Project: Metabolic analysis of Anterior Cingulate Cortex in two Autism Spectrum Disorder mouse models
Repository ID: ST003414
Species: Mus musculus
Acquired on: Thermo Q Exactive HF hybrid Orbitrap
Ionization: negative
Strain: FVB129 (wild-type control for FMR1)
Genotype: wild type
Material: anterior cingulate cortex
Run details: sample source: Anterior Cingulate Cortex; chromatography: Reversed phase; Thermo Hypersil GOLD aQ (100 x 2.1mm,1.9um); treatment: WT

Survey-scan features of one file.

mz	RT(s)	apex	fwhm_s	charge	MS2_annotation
134.895	669	3.1e6	191	-
130.945	673	2.5e6	13	-
143.108	680	3.9e6	4	1
116.929	686	1.3e7	12	-
130.945	686	2.5e6	21	-
353.234	691	2.9e6	4	1
239.068	700	3.2e6	4	1	C10H11N2O5-
116.929	700	1.2e7	6	-
115.921	705	2.1e7	4	-
217.854	712	1.3e6	132	-
221.155	714	1.4e6	4	1
293.177	714	7.1e6	4	1	C17H25O4-
236.106	714	2.8e6	3	1
160.936	717	9.1e6	396	-
130.945	718	4.8e6	8	-
116.921	718	3.4e6	173	-
118.925	718	1.8e6	24	-
113.927	718	1.2e6	320	-
374.246	719	4.1e7	5	1	C21H32N3O3-
434.267	719	6.9e6	4	1
115.921	719	3.0e7	185	-
160.936	719	9.9e6	5	-
142.925	719	3.8e6	393	-
100.934	719	2.9e6	38	-
204.943	719	2.1e6	272	-
216.854	723	6.0e6	133	-
116.929	724	1.5e7	20	-
160.936	724	9.7e6	3	-
130.945	724	3.1e6	168	-
159.940	724	2.5e6	198	1
445.187	725	9.2e7	5	1
134.895	725	3.8e6	64	-
431.172	725	2.5e6	5	1
157.124	728	3.4e7	4	1
223.029	733	5.9e6	4	-
239.060	733	3.1e6	4	-	C8H15O6S-
174.952	737	1.6e6	32	-
218.032	740	6.9e6	16	-
219.028	740	5.7e6	15	-
158.940	740	4.3e6	13	-
217.035	740	3.3e6	16	-
116.921	740	3.1e6	167	-
132.924	740	2.1e6	11	-
233.044	740	1.4e6	12	-
232.047	740	1.7e6	13	-
230.939	746	1.2e6	262	-
160.936	748	9.1e6	18	-
118.925	761	1.6e6	48	-
473.219	761	5.2e7	5	1
160.936	761	9.2e6	10	-
217.854	761	1.4e6	100	-
459.204	761	1.3e6	4	1
179.108	765	2.4e6	8	1
171.140	766	1.1e7	4	1
216.854	766	6.2e6	100	-
235.171	769	4.6e6	4	1
279.197	770	4.5e6	4	1
257.176	771	2.6e6	4	1
160.936	774	8.0e6	4	-
313.239	774	6.6e6	4	1	C18H33O4-
160.936	779	7.6e6	3	-
282.208	781	2.5e6	16	1
277.145	781	1.2e6	4	1	C16H21O4-
269.213	782	4.5e6	4	1	C16H29O3-
160.936	783	7.9e6	3	-
315.255	783	2.2e6	3	1
160.936	785	7.7e6	4	-
160.936	788	7.5e6	3	-
313.079	790	1.2e6	4	-
160.936	792	7.4e6	2	-
271.228	793	2.2e6	5	1
269.213	794	1.8e6	4	1
315.255	795	3.4e6	3	1
185.155	796	5.3e6	3	1
233.155	796	3.8e6	5	1
293.213	797	1.3e6	4	1
262.039	798	3.5e6	190	-
263.035	798	2.4e6	184	-
305.049	798	1.3e6	118	-
261.042	798	2.2e6	185	-
269.213	801	2.3e6	4	1
241.181	801	1.3e6	4	1	C14H25O3-
160.936	802	7.4e6	7	-
317.213	802	2.2e6	4	1
295.228	803	6.7e6	5	1
243.197	807	1.4e6	3	1
343.229	808	1.6e6	10	1
269.213	810	2.7e6	5	1
160.936	810	7.7e6	8	-
220.027	810	1.6e6	194	-
221.024	810	1.3e6	193	-
306.046	811	1.7e6	117	-
271.228	811	1.2e6	4	1
160.936	815	7.4e6	8	-
250.145	816	1.2e7	3	1
356.281	816	4.7e6	7	-
319.229	817	1.3e7	4	1	FA 20:4;O, C20H32O3 [M-H]-
271.228	818	1.5e6	4	1	C16H31O3-
249.186	819	2.2e6	6	1	C16H25O2-
295.229	819	6.8e6	5	1	C18H31O3-
